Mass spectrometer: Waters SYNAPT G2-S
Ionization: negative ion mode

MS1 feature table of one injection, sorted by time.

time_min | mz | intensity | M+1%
5.86 | 134.037 | 5.5e3 | -
5.86 | 235.101 | 4.0e3 | -
5.86 | 325.105 | 3.7e3 | -
5.86 | 261.038 | 2.8e3 | -
5.86 | 315.181 | 2.6e3 | -
5.86 | 283.021 | 1.5e3 | -
5.86 | 259.097 | 1.2e3 | -
5.86 | 178.027 | 1.1e3 | -
5.86 | 215.033 | 1.1e3 | -
5.86 | 149.061 | 9.8e2 | -
5.89 | 283.155 | 6.6e3 | 20
5.89 | 239.129 | 3.3e3 | -
5.89 | 311.055 | 2.6e3 | -
5.89 | 289.072 | 2.4e3 | -
5.89 | 437.172 | 2.3e3 | -
5.89 | 174.956 | 2.0e3 | -
5.89 | 263.129 | 1.8e3 | -
5.89 | 289.111 | 1.7e3 | -
5.89 | 451.186 | 1.7e3 | -
5.89 | 419.097 | 1.6e3 | -
5.89 | 269.139 | 1.2e3 | -
5.89 | 445.151 | 1.0e3 | -
5.91 | 380.175 | 7.2e3 | -
5.91 | 345.098 | 5.8e3 | -
5.91 | 243.171 | 5.8e3 | -
5.91 | 475.124 | 4.8e3 | 41
5.91 | 261.113 | 2.6e3 | -
5.91 | 585.198 | 2.1e3 | -
5.91 | 373.129 | 2.1e3 | -
5.91 | 273.170 | 1.9e3 | -
5.91 | 397.174 | 1.8e3 | -
5.91 | 305.066 | 1.6e3 | -
5.91 | 179.035 | 1.4e3 | -
5.91 | 465.139 | 1.2e3 | -
5.91 | 575.291 | 1.2e3 | -
5.91 | 325.071 | 1.1e3 | -
5.91 | 431.210 | 1.0e3 | -
5.91 | 309.094 | 1.0e3 | -
5.91 | 401.087 | 9.2e2 | -
5.92 | 332.150 | 3.0e3 | 25
5.92 | 339.121 | 2.9e3 | 32
5.92 | 447.199 | 2.6e3 | -
5.92 | 546.185 | 2.0e3 | -
5.92 | 753.309 | 1.9e3 | -
5.92 | 403.103 | 1.8e3 | -
5.92 | 825.331 | 1.6e3 | 60
5.94 | 411.155 | 5.8e3 | 37
5.94 | 347.150 | 4.2e3 | -
5.94 | 535.157 | 3.2e3 | 31
5.94 | 486.260 | 3.1e3 | 31
5.94 | 515.190 | 2.3e3 | 33
5.94 | 279.123 | 1.7e3 | -
5.94 | 299.093 | 1.7e3 | -
5.94 | 376.179 | 1.5e3 | -
5.94 | 299.056 | 1.5e3 | -
5.94 | 432.205 | 1.5e3 | -
5.94 | 411.199 | 1.4e3 | -
5.94 | 237.113 | 1.3e3 | -
5.94 | 433.137 | 1.3e3 | -
5.94 | 386.128 | 1.2e3 | -
5.94 | 323.161 | 1.2e3 | -
5.94 | 448.236 | 1.1e3 | -
5.94 | 371.170 | 1.1e3 | -
5.94 | 441.117 | 1.0e3 | -
5.94 | 421.150 | 9.9e2 | -
5.96 | 501.139 | 4.7e3 | 27
5.96 | 367.212 | 4.5e3 | -
5.96 | 387.148 | 2.4e3 | -
5.96 | 463.161 | 2.2e3 | -
5.96 | 275.105 | 1.2e3 | -
5.96 | 350.105 | 1.1e3 | -
5.96 | 392.178 | 1.1e3 | -
5.96 | 684.258 | 9.6e2 | -
5.96 | 498.259 | 9.4e2 | -
5.98 | 601.238 | 3.9e3 | 37
5.98 | 319.212 | 2.7e3 | -
5.98 | 519.294 | 2.6e3 | 35
5.98 | 447.130 | 2.2e3 | -
5.98 | 271.108 | 1.9e3 | -
5.98 | 243.160 | 1.7e3 | -
5.98 | 559.181 | 1.6e3 | -
5.98 | 451.195 | 1.6e3 | -
5.98 | 577.154 | 1.6e3 | -
5.98 | 457.113 | 1.4e3 | -
5.98 | 247.099 | 9.3e2 | -
5.99 | 500.268 | 5.8e3 | 31
5.99 | 273.076 | 4.6e3 | 20
5.99 | 405.158 | 4.1e3 | 27
5.99 | 452.219 | 4.1e3 | 37
5.99 | 447.093 | 4.0e3 | -
5.99 | 271.155 | 3.7e3 | 22
5.99 | 257.130 | 3.0e3 | -
5.99 | 267.090 | 3.0e3 | -
5.99 | 339.101 | 2.7e3 | -
5.99 | 352.122 | 1.9e3 | -
5.99 | 427.140 | 1.6e3 | 40
5.99 | 681.320 | 1.4e3 | -
5.99 | 413.123 | 1.0e3 | -
5.99 | 384.149 | 1.0e3 | -
5.99 | 257.150 | 9.5e2 | -
6.01 | 529.171 | 8.4e3 | 33
6.01 | 551.152 | 2.3e3 | -
6.01 | 353.101 | 1.6e3 | -
6.01 | 354.138 | 1.4e3 | -
6.01 | 391.140 | 1.3e3 | -
6.01 | 334.133 | 1.2e3 | -
6.01 | 695.255 | 1.1e3 | -
6.01 | 147.045 | 1.0e3 | -
6.01 | 474.206 | 1.0e3 | -
6.03 | 241.145 | 6.7e3 | -
6.03 | 286.166 | 5.2e3 | -
6.03 | 403.173 | 4.9e3 | -
6.03 | 279.091 | 4.3e3 | -
6.03 | 585.312 | 2.9e3 | -
6.03 | 449.179 | 2.8e3 | -
6.03 | 471.162 | 2.8e3 | -
6.03 | 633.292 | 2.6e3 | -
6.03 | 602.307 | 2.4e3 | 48
6.03 | 351.085 | 2.2e3 | -
6.03 | 445.113 | 1.9e3 | -
6.03 | 372.148 | 1.8e3 | -
6.03 | 491.192 | 1.7e3 | -
6.03 | 301.072 | 1.5e3 | -
6.03 | 197.045 | 1.3e3 | -
6.03 | 337.130 | 1.1e3 | -
6.03 | 319.065 | 1.1e3 | -
6.03 | 474.217 | 9.6e2 | -
6.04 | 241.051 | 2.6e3 | -
6.04 | 397.186 | 2.0e3 | -
6.04 | 417.154 | 9.8e2 | -
6.07 | 281.139 | 9.6e3 | -
6.07 | 144.046 | 7.6e3 | -
6.07 | 349.126 | 5.0e3 | -
6.07 | 349.202 | 3.2e3 | 24
6.07 | 387.165 | 2.3e3 | -
6.07 | 289.165 | 2.2e3 | -
6.07 | 316.082 | 2.0e3 | -
6.07 | 371.111 | 1.9e3 | -
6.07 | 245.082 | 1.4e3 | -
6.07 | 557.202 | 1.4e3 | -
6.07 | 417.117 | 1.2e3 | -
6.07 | 389.125 | 1.2e3 | -
6.07 | 427.196 | 1.1e3 | -
6.07 | 543.223 | 1.1e3 | -
6.07 | 400.144 | 1.0e3 | -
6.07 | 345.142 | 9.3e2 | -
6.09 | 265.144 | 5.6e3 | -
6.09 | 333.133 | 5.5e3 | -
6.09 | 165.056 | 3.6e3 | -
6.09 | 495.165 | 2.9e3 | 41
6.09 | 441.203 | 2.9e3 | -
6.09 | 676.335 | 2.8e3 | 40
6.09 | 167.071 | 2.8e3 | -
6.09 | 472.255 | 2.4e3 | -
6.09 | 277.155 | 2.1e3 | -
6.09 | 355.117 | 2.0e3 | -
6.09 | 255.066 | 1.7e3 | -
6.09 | 269.082 | 1.3e3 | -
6.09 | 525.144 | 1.2e3 | -
6.09 | 401.125 | 1.1e3 | -
6.09 | 402.195 | 1.1e3 | -
6.11 | 511.161 | 5.7e3 | 32
6.11 | 181.051 | 4.4e3 | -
6.11 | 331.119 | 3.6e3 | 35
6.11 | 399.201 | 2.4e3 | -
6.11 | 309.136 | 2.3e3 | -
6.11 | 567.173 | 2.3e3 | -
6.11 | 505.097 | 2.2e3 | -
6.11 | 351.053 | 1.2e3 | -
6.11 | 435.165 | 1.1e3 | -
6.12 | 300.088 | 7.0e3 | 15
6.12 | 543.186 | 5.1e3 | 32
6.12 | 593.249 | 2.1e3 | 39
6.12 | 322.069 | 2.0e3 | -
6.12 | 505.264 | 2.0e3 | 51
6.12 | 335.150 | 1.7e3 | -
6.12 | 572.296 | 1.3e3 | -
6.12 | 565.167 | 1.2e3 | -
6.12 | 313.108 | 1.2e3 | -
6.12 | 510.186 | 1.1e3 | -
6.12 | 476.232 | 9.7e2 | -
6.14 | 351.217 | 5.4e3 | -
6.14 | 462.237 | 4.9e3 | 40
6.14 | 336.149 | 4.9e3 | -
6.14 | 315.124 | 4.7e3 | 23
6.14 | 307.121 | 3.0e3 | -
6.14 | 267.160 | 3.0e3 | -
6.14 | 434.221 | 2.9e3 | 29
6.14 | 579.234 | 2.6e3 | -
6.14 | 427.233 | 2.6e3 | 32
6.14 | 358.132 | 1.9e3 | -
6.14 | 299.056 | 1.8e3 | -
6.14 | 419.204 | 1.4e3 | 41
6.14 | 339.143 | 1.3e3 | -
6.14 | 375.109 | 1.3e3 | -
6.14 | 382.223 | 1.3e3 | -
6.14 | 303.051 | 1.1e3 | -
6.14 | 413.177 | 1.1e3 | -
6.14 | 418.190 | 1.1e3 | -
6.14 | 542.284 | 1.0e3 | -
6.14 | 179.035 | 1.0e3 | -
6.14 | 533.275 | 9.3e2 | -
6.16 | 401.087 | 3.7e3 | -
6.16 | 362.164 | 3.3e3 | -
6.16 | 519.295 | 3.1e3 | 34
6.16 | 231.124 | 2.6e3 | -
6.16 | 259.146 | 2.1e3 | -
6.16 | 431.134 | 2.0e3 | -
6.16 | 637.176 | 1.9e3 | -
6.16 | 468.250 | 1.6e3 | -
6.16 | 325.071 | 1.5e3 | -
6.16 | 809.336 | 1.5e3 | -
6.16 | 253.106 | 1.4e3 | -
6.16 | 332.153 | 1.3e3 | -
6.16 | 288.062 | 1.0e3 | -
6.18 | 530.278 | 7.4e3 | 34
6.18 | 379.212 | 6.6e3 | 29
6.18 | 435.198 | 5.7e3 | -
6.18 | 271.191 | 4.7e3 | -
6.18 | 427.188 | 3.0e3 | -
6.18 | 404.174 | 2.9e3 | -
6.18 | 289.166 | 2.7e3 | -
6.18 | 358.169 | 2.3e3 | 35
6.18 | 319.129 | 2.2e3 | -
6.18 | 403.103 | 1.9e3 | -
6.18 | 392.083 | 1.8e3 | -
6.18 | 390.195 | 1.7e3 | -
6.18 | 419.135 | 1.6e3 | -
6.18 | 447.165 | 1.2e3 | -
6.18 | 447.199 | 1.1e3 | -
6.18 | 397.146 | 1.1e3 | -
6.18 | 339.179 | 1.1e3 | -
6.18 | 503.186 | 1.1e3 | -
6.18 | 573.195 | 1.0e3 | -
6.18 | 498.215 | 9.7e2 | -
6.19 | 317.139 | 9.3e3 | 24
6.19 | 319.072 | 6.1e3 | -
6.19 | 433.113 | 3.1e3 | -
6.19 | 462.252 | 2.7e3 | 23
6.19 | 277.122 | 2.4e3 | -
6.19 | 301.109 | 1.7e3 | -
6.19 | 479.098 | 1.6e3 | -
6.19 | 857.358 | 1.4e3 | -
6.19 | 541.252 | 1.4e3 | -
6.19 | 339.122 | 1.3e3 | -
6.19 | 398.189 | 1.0e3 | -
6.21 | 287.150 | 7.8e3 | -
6.21 | 431.169 | 6.0e3 | 33
6.21 | 359.207 | 5.5e3 | 20
6.21 | 388.179 | 4.2e3 | -
6.21 | 309.132 | 4.1e3 | -
6.21 | 251.050 | 3.2e3 | -
6.21 | 441.239 | 2.9e3 | -
6.21 | 508.239 | 2.7e3 | 52
6.21 | 540.256 | 2.5e3 | -
6.21 | 287.056 | 2.4e3 | -
6.21 | 552.265 | 2.4e3 | -
6.21 | 357.214 | 2.3e3 | -
6.21 | 359.116 | 1.4e3 | -
6.23 | 497.181 | 9.2e3 | 33
6.23 | 360.148 | 6.6e3 | -
6.23 | 503.300 | 4.2e3 | -
6.23 | 297.135 | 3.9e3 | -
6.23 | 491.120 | 2.9e3 | -
6.23 | 344.154 | 2.5e3 | -
6.23 | 839.348 | 2.0e3 | 67
6.23 | 695.231 | 2.0e3 | -
6.23 | 483.201 | 1.6e3 | -
6.23 | 255.114 | 1.3e3 | -
6.23 | 519.162 | 1.2e3 | -
6.23 | 438.238 | 1.2e3 | -
6.23 | 355.155 | 1.1e3 | -
6.23 | 331.082 | 1.1e3 | -
6.23 | 598.272 | 1.1e3 | -
6.23 | 329.066 | 9.9e2 | -
6.23 | 646.324 | 9.8e2 | -
6.23 | 377.162 | 9.6e2 | -
6.26 | 395.162 | 7.9e3 | 26
6.26 | 428.174 | 6.6e3 | -
6.26 | 346.169 | 4.9e3 | -
6.26 | 504.295 | 3.4e3 | -
6.26 | 544.294 | 1.5e3 | -
6.26 | 330.203 | 1.5e3 | -
6.26 | 403.233 | 1.3e3 | -
6.26 | 393.285 | 1.3e3 | -
6.27 | 470.265 | 5.9e3 | 39
6.27 | 345.098 | 5.5e3 | 16
6.27 | 317.196 | 3.4e3 | -
6.27 | 333.135 | 2.9e3 | -
6.27 | 654.299 | 2.5e3 | -
6.27 | 521.180 | 2.3e3 | 43
6.27 | 482.181 | 2.0e3 | -
6.27 | 386.164 | 1.9e3 | -
6.27 | 275.186 | 1.7e3 | -
6.27 | 367.081 | 1.6e3 | -
6.27 | 463.195 | 1.5e3 | -
6.27 | 541.207 | 1.2e3 | -
6.27 | 633.291 | 1.1e3 | -
6.27 | 502.209 | 9.6e2 | -
6.29 | 389.163 | 9.5e3 | 24
6.29 | 317.103 | 5.2e3 | 24
6.29 | 411.146 | 2.5e3 | 34
6.29 | 428.208 | 2.3e3 | -
6.29 | 339.086 | 1.8e3 | -
6.29 | 283.061 | 1.8e3 | -
6.29 | 368.154 | 1.5e3 | -
6.29 | 300.193 | 1.3e3 | -
6.29 | 392.216 | 1.3e3 | -
6.29 | 535.311 | 1.2e3 | -
6.29 | 239.035 | 1.1e3 | -
6.29 | 359.014 | 1.1e3 | -
6.31 | 419.167 | 3.5e3 | 23
6.31 | 241.050 | 3.5e3 | -
6.31 | 240.042 | 2.5e3 | -
6.31 | 361.130 | 2.0e3 | -
6.31 | 277.067 | 1.8e3 | -
6.31 | 295.073 | 1.6e3 | -
6.31 | 435.130 | 1.4e3 | -
6.31 | 213.055 | 1.3e3 | -
6.31 | 449.144 | 1.3e3 | -
6.31 | 526.283 | 1.2e3 | -
6.31 | 291.027 | 1.1e3 | -
6.31 | 268.037 | 9.9e2 | -
6.32 | 394.226 | 8.9e3 | -
6.32 | 351.085 | 4.7e3 | 19
6.32 | 405.118 | 3.3e3 | 29
6.32 | 510.273 | 2.9e3 | -
6.32 | 458.222 | 1.2e3 | -
6.32 | 479.193 | 1.2e3 | -
6.34 | 234.077 | 5.9e3 | -
6.34 | 340.213 | 5.3e3 | -
6.34 | 289.071 | 3.5e3 | -
6.34 | 413.215 | 2.7e3 | -
6.34 | 285.113 | 2.6e3 | -
6.34 | 644.235 | 2.5e3 | -
6.34 | 455.215 | 2.1e3 | -
6.34 | 299.056 | 1.7e3 | -
6.34 | 314.208 | 1.2e3 | -
6.34 | 440.228 | 1.1e3 | -
6.36 | 267.122 | 5.4e3 | -
6.36 | 411.199 | 3.8e3 | -
6.36 | 227.129 | 2.7e3 | -
6.36 | 249.111 | 2.0e3 | -
6.36 | 447.154 | 1.8e3 | -
6.36 | 457.208 | 1.7e3 | -
6.36 | 257.130 | 1.7e3 | -
6.36 | 416.211 | 1.5e3 | -
6.36 | 539.191 | 1.4e3 | -
6.36 | 513.212 | 1.2e3 | -
6.38 | 428.174 | 7.8e3 | 30
6.38 | 458.206 | 7.0e3 | 28
6.38 | 654.298 | 3.7e3 | 53
6.38 | 491.265 | 3.3e3 | 24
6.38 | 419.204 | 3.1e3 | -
6.38 | 620.296 | 3.0e3 | 37
6.38 | 418.189 | 2.5e3 | -
6.38 | 373.139 | 2.5e3 | -
6.38 | 391.140 | 2.0e3 | -
6.38 | 450.252 | 1.7e3 | -
6.38 | 303.134 | 1.7e3 | -
6.38 | 500.232 | 1.2e3 | -
6.38 | 495.190 | 1.1e3 | -
6.38 | 660.339 | 1.1e3 | -
6.38 | 547.294 | 1.0e3 | -
6.38 | 316.166 | 1.0e3 | -
6.38 | 474.213 | 1.0e3 | -
6.38 | 397.168 | 9.7e2 | -
6.39 | 351.181 | 8.8e3 | 24
6.39 | 261.113 | 7.2e3 | 22
6.39 | 377.197 | 5.3e3 | -
6.39 | 346.169 | 3.3e3 | -
6.39 | 369.191 | 3.3e3 | -
6.39 | 163.040 | 3.1e3 | -
6.39 | 277.156 | 3.0e3 | -
6.39 | 487.219 | 2.6e3 | -
6.39 | 333.097 | 2.6e3 | -
6.39 | 500.273 | 2.2e3 | -
6.39 | 317.066 | 1.9e3 | -
6.39 | 225.113 | 1.3e3 | -
6.39 | 430.191 | 1.3e3 | -
6.39 | 455.182 | 1.3e3 | -
6.39 | 426.161 | 1.2e3 | -
6.39 | 439.227 | 1.0e3 | -
6.39 | 406.190 | 9.8e2 | -
6.41 | 273.077 | 7.9e3 | 18
6.41 | 295.155 | 5.8e3 | -
6.41 | 373.186 | 5.5e3 | -
6.41 | 358.168 | 5.4e3 | -
6.41 | 571.288 | 3.5e3 | -
6.41 | 449.215 | 3.1e3 | 37
6.41 | 243.124 | 2.1e3 | -
6.41 | 527.192 | 1.5e3 | -
6.41 | 318.138 | 1.2e3 | -
6.41 | 359.114 | 1.2e3 | -
6.41 | 167.035 | 1.1e3 | -
6.41 | 433.149 | 1.1e3 | -
6.41 | 593.249 | 1.1e3 | -
6.41 | 375.146 | 1.0e3 | -
6.44 | 394.226 | 9.2e3 | -
6.44 | 135.045 | 3.8e3 | -
